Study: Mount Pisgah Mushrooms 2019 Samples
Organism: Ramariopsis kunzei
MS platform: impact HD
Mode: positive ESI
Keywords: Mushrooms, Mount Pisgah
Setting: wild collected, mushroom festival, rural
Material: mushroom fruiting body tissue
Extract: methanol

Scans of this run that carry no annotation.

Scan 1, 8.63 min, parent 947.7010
135.0949;2
224.1213;3
248.1499;2
293.2008;3
317.1998;4
335.2115;2
602.4382;2
635.4612;3
653.4731;6
654.4968;2
655.4844;2
667.4533;2
668.4318;2
926.6279;4
929.6595;2
944.7288;4
945.6913;15
947.7037;100

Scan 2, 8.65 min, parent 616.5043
101.0465;8
123.9840;11
125.1077;8
137.1112;8
195.0808;11
271.1932;17
285.2102;17
295.1555;32
307.1572;10
334.2266;10
335.1820;8
349.2055;14
353.3447;8
391.2554;30
433.3042;38
434.3135;11
490.3685;9
531.3965;8
614.5105;18
616.4952;100

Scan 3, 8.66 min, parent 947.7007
293.2002;6
333.1977;7
335.2263;4
599.5026;3
635.4668;7
653.4700;4
909.6310;4
926.6452;15
927.6437;5
928.6354;5
944.6893;6
945.6768;16
945.7755;5
947.7028;100

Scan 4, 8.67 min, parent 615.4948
293.1983;4
334.2338;5
355.2165;4
391.2490;3
612.5375;3
613.4781;4
613.5632;5
615.4985;100

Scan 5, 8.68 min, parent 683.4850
547.4697;9
615.4960;100
616.5031;38
617.4977;7
680.5618;13
681.4199;4
681.5425;24

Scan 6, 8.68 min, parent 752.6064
236.1359;11
293.2014;14
294.2033;6
444.3459;12
474.3737;16
475.3729;8
496.3596;10
497.3682;4
599.5049;17
600.5153;5
615.4922;9
616.4965;5
734.5950;100
735.6002;50
736.5529;5
736.6022;12
749.5662;10
750.5907;32
752.5972;7

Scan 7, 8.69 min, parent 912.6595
179.1250;3
293.1995;8
294.2001;3
310.2296;14
337.2658;6
604.4432;4
896.6745;3
909.6305;8
909.6849;11
910.6764;17
912.6650;100

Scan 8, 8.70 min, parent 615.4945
293.1983;2
303.2229;3
322.2312;3
519.1340;2
612.4301;2
612.5300;3
613.3290;2
613.5085;5
613.5905;2
615.4967;100

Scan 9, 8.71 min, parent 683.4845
90.0264;4
90.9513;7
293.1990;5
400.3155;9
547.4730;4
615.4928;100
616.5018;46
617.5081;11
625.4290;8
680.5461;10
680.5809;16
681.5673;16

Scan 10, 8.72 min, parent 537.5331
281.2825;18
282.2670;100
283.2707;17
299.2946;19
300.2974;5

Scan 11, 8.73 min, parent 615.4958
115.9413;3
313.2629;3
330.2309;2
613.4614;6
615.4972;100

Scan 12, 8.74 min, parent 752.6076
236.1323;12
263.2207;4
283.2564;4
293.1980;33
294.2018;21
295.2112;5
338.2252;8
444.3405;15
445.3503;4
473.1571;4
474.3744;23
475.3793;7
496.3551;11
599.5053;30
600.5037;4
615.4927;7
616.5032;6
734.5958;100
735.6013;56
736.6045;22
749.5745;23
750.5928;27

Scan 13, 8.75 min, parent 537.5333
281.2832;15
282.2672;100
283.2699;17
299.2930;16
300.2946;4

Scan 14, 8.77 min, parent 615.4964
294.2031;5
313.2574;9
333.2012;5
359.2429;4
613.4233;5
613.5248;6
615.4951;100

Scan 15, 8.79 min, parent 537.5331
256.2532;4
281.2831;17
282.2684;100
283.2689;28
299.2948;24

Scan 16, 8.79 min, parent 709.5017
93.0458;6
163.9859;9
293.1983;11
319.2194;9
439.1925;7
495.2600;21
496.2658;10
547.4704;9
551.3337;26
552.3246;15
553.3463;7
569.4555;5
570.4659;5
599.4993;12
607.3955;20
608.3929;14
609.3920;5
641.5106;100
642.5193;39
643.5168;21
644.5161;9
663.4530;33
664.4587;16
706.4900;7
706.5606;12
707.5009;7
707.5875;13
709.4927;11

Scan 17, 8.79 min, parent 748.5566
223.1137;5
275.1897;6
287.1916;5
293.1999;100
294.2030;19
295.2096;4
338.2234;14
474.3760;7
734.5971;26
735.5958;4
748.5557;22

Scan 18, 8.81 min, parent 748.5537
293.1992;100
294.2058;20
320.2119;6
338.2218;20
339.2339;5
474.3803;4
734.5959;33
735.5982;6
745.5450;6
746.5880;5
748.5574;23

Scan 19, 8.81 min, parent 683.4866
400.3151;8
547.4744;6
615.4982;100
616.4996;51
617.4976;12
627.4410;4
680.5418;9
681.5016;4
681.5922;6

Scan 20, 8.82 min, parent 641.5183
115.0626;40
116.0461;11
133.0756;6
141.0432;4
256.2104;6
278.2059;4
293.2037;7
305.2258;5
347.2917;8
365.3091;30
366.2957;13
367.3000;7
383.3186;16
384.3214;6
387.2621;4
566.4437;11
567.4467;11
605.4531;4
638.4900;5
638.5509;5
639.4458;7
639.5240;7
639.5582;6
641.5146;100

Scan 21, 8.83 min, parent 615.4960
177.0935;2
205.1061;2
335.2447;2
337.2634;4
359.2492;2
416.3212;2
559.4460;2
613.5110;7
615.4968;100

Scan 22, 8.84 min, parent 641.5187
70.0360;6
115.0628;23
233.2118;4
256.2198;4
339.2740;9
347.2960;6
348.3029;4
361.2676;6
365.3076;21
366.2894;18
367.2961;5
383.3194;25
386.3074;6
387.2589;5
566.4347;18
567.4391;10
624.4643;4
638.5018;6
639.5082;9
641.5137;100

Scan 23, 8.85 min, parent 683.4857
253.0850;4
293.2000;5
400.3128;6
556.4772;4
615.4966;100
616.4967;47
617.4960;6
625.4383;7
626.4269;5
680.5683;15
681.5938;11

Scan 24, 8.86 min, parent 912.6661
149.1092;2
279.2112;2
293.2014;6
315.1837;3
599.4831;2
602.4465;3
604.4615;2
627.4203;2
630.4747;3
741.4971;2
743.4430;2
893.6778;2
909.6844;5
910.6700;8
912.6629;100

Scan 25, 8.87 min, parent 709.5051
120.9407;5
121.0786;9
163.9870;10
495.2668;15
496.2693;9
547.4714;8
551.3309;20
552.3226;6
569.4461;5
599.4993;9
607.3912;21
608.3952;5
641.5134;100
642.5151;40
643.5152;10
663.4521;24
664.4487;6
706.5765;7
707.5329;5
707.5714;8

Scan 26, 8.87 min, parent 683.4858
293.2020;13
400.3120;16
547.4687;11
556.4617;17
615.4946;100
616.4986;66
617.5012;18
627.4365;10
642.4713;9
664.4841;9
666.7470;9
667.5578;10
680.5197;13
680.5782;21
681.5583;17

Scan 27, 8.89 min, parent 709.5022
137.1093;6
163.9895;8
257.1772;5
292.2189;5
293.2054;6
317.1975;6
431.2698;7
495.2705;19
496.2715;9
497.2723;4
551.3295;26
552.3254;10
569.4518;7
573.4854;5
599.5042;17
607.3912;25
608.3892;8
613.4786;5
641.5098;100
642.5141;43
643.5185;15
663.4539;20
664.4561;10
665.4586;5
706.5538;8
706.6144;7
707.5485;4
707.5848;6

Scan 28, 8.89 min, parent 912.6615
293.1999;5
335.2054;3
602.4446;5
604.4534;3
641.5229;2
741.4423;10
742.4467;10
786.5483;4
788.5547;3
909.6868;6
910.6398;7
910.6928;9
912.6630;100

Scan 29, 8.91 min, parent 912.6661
293.2055;3
498.3020;2
582.4101;2
602.4377;2
608.4139;3
741.4415;7
742.4354;4
763.4291;2
786.5598;3
894.6556;3
908.6967;2
909.6890;8
909.7999;2
909.8701;2
910.5804;2
910.6724;8
912.6612;100

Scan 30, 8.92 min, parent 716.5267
120.9426;20
123.0938;6
263.2244;8
293.1993;24
294.2029;6
439.2160;9
599.5027;74
600.5062;22
621.4854;100
622.4890;28
700.5335;6
713.5359;4
716.5256;8

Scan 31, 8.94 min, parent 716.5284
81.0417;6
95.0591;5
120.9424;18
123.0936;7
263.2236;10
293.1989;35
294.2047;6
439.2168;8
457.2292;7
599.5042;78
600.5069;26
621.4850;100
622.4901;32
700.5327;5
716.5296;10

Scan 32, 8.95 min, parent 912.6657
248.8491;4
293.1996;5
462.2070;2
741.4482;9
742.4489;5
743.4538;2
763.4291;2
786.5738;2
894.6784;1
908.7100;2
909.6904;6
909.7862;2
910.6777;6
912.6646;100

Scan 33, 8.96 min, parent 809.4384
236.0165;6
461.2061;15
501.1910;6
763.4301;100
764.4333;48
765.4290;11
806.5175;6
807.5191;5
807.6121;8

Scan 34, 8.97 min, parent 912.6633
293.1988;3
602.4510;2
631.4887;1
741.4491;5
742.4506;6
743.4484;1
786.5470;1
787.5768;1
879.6603;1
896.6883;1
908.7151;4
909.5477;1
909.5966;2
909.6681;6
909.8273;2
910.6638;6
912.6640;100

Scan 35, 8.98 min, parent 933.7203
123.0962;2
317.2345;2
319.2171;3
621.4352;2
637.4819;9
638.4891;3
639.4865;2
653.4734;5
654.4661;2
655.4889;2
763.4290;2
930.6535;4
931.7112;8
933.7219;100

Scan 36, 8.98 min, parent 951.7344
317.1891;2
335.2104;7
599.5025;2
637.4784;2
639.4958;4
655.4799;3
667.4590;2
669.4716;3
671.4889;5
763.4515;2
947.7098;4
948.5998;2
948.6998;9
949.7181;36
951.7318;100

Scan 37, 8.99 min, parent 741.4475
124.9143;4
142.9263;6
461.2003;41
462.2051;8
741.4474;100

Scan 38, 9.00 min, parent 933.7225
248.8471;2
293.1938;1
319.2113;3
337.2697;2
525.3665;1
637.4788;7
638.4854;5
639.5002;1
653.4724;4
654.4735;1
741.4438;1
931.7049;7
933.7222;100

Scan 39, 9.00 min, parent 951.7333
320.2099;2
333.1979;2
654.4882;2
655.4953;6
667.4478;2
669.4807;3
671.4964;2
672.5024;2
947.7020;3
948.7026;8
949.7197;41
951.7307;100

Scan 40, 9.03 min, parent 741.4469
124.9141;5
142.9267;5
461.1987;37
462.2027;7
463.2012;2
741.4466;100

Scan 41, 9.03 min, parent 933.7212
248.8464;1
301.2050;1
310.2198;1
317.1989;1
318.2038;1
319.2167;3
597.4880;1
598.4952;1
637.4815;10
638.4833;4
639.4887;1
653.4750;4
654.4723;2
655.4805;1
742.4460;1
763.4243;1
864.3393;1
878.7339;1
929.7012;1
930.5835;1
930.6703;2
931.7065;12
933.7209;100

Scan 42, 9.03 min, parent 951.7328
335.2087;4
656.4940;3
669.4788;3
671.4772;4
763.4280;3
947.7140;5
948.7122;7
949.7150;49
951.7336;100

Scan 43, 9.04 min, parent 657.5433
81.0378;5
86.0329;5
114.0309;25
131.0585;74
132.0462;9
136.0369;12
149.0696;6
157.0383;6
179.0503;5
197.0613;5
308.2851;5
363.2910;9
381.3036;100
382.3089;13
399.3142;36
400.3120;12
417.3358;5
521.4506;11
596.4683;5
639.5394;12
640.5298;5
654.5161;5
654.5542;5
655.5085;11
657.5371;29

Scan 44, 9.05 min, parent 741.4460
124.9150;4
142.9252;6
461.2000;41
462.2043;9
741.4476;100

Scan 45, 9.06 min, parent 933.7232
277.2049;1
293.1990;2
317.1986;2
319.2158;3
598.5039;1
635.4598;2
637.4818;11
638.4820;5
639.4993;1
651.4536;2
653.4785;4
654.4781;2
741.4507;1
763.4237;1
929.6495;1
929.7249;2
930.6612;3
931.7062;22
933.7214;100

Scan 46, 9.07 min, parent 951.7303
320.2113;3
335.2096;4
353.2203;5
597.4958;3
655.4937;4
669.4715;5
671.4784;3
763.4337;3
947.6857;3
948.7061;10
949.7170;62
951.7319;100

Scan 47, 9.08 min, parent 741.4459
124.9136;5
142.9260;6
461.1989;39
462.2040;8
463.2053;2
639.4998;2
741.4474;100

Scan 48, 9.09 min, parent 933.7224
317.2029;6
635.4601;3
637.4818;6
638.4849;5
653.4665;5
930.6738;5
931.7053;86
933.7202;100

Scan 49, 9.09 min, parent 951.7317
335.2064;5
353.2215;3
655.4932;3
671.4893;3
947.6956;4
948.7015;6
949.7150;58
951.7297;100

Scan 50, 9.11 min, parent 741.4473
124.9141;4
142.9264;6
461.1996;39
462.2040;7
463.2052;2
599.5029;2
639.5032;2
741.4467;100

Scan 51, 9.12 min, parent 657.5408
85.0474;5
114.0314;26
123.0180;4
131.0594;88
132.0424;9
132.0618;10
136.0406;8
149.0711;10
251.2254;5
268.2490;7
303.2159;4
308.2874;5
318.2667;6
363.2917;8
364.2939;5
381.3047;100
382.3046;22
399.3141;36
400.3214;13
417.3185;5
521.4584;7
596.4666;5
639.5303;9
654.5013;6
654.5588;7
655.4781;5
655.5445;13
657.5410;36
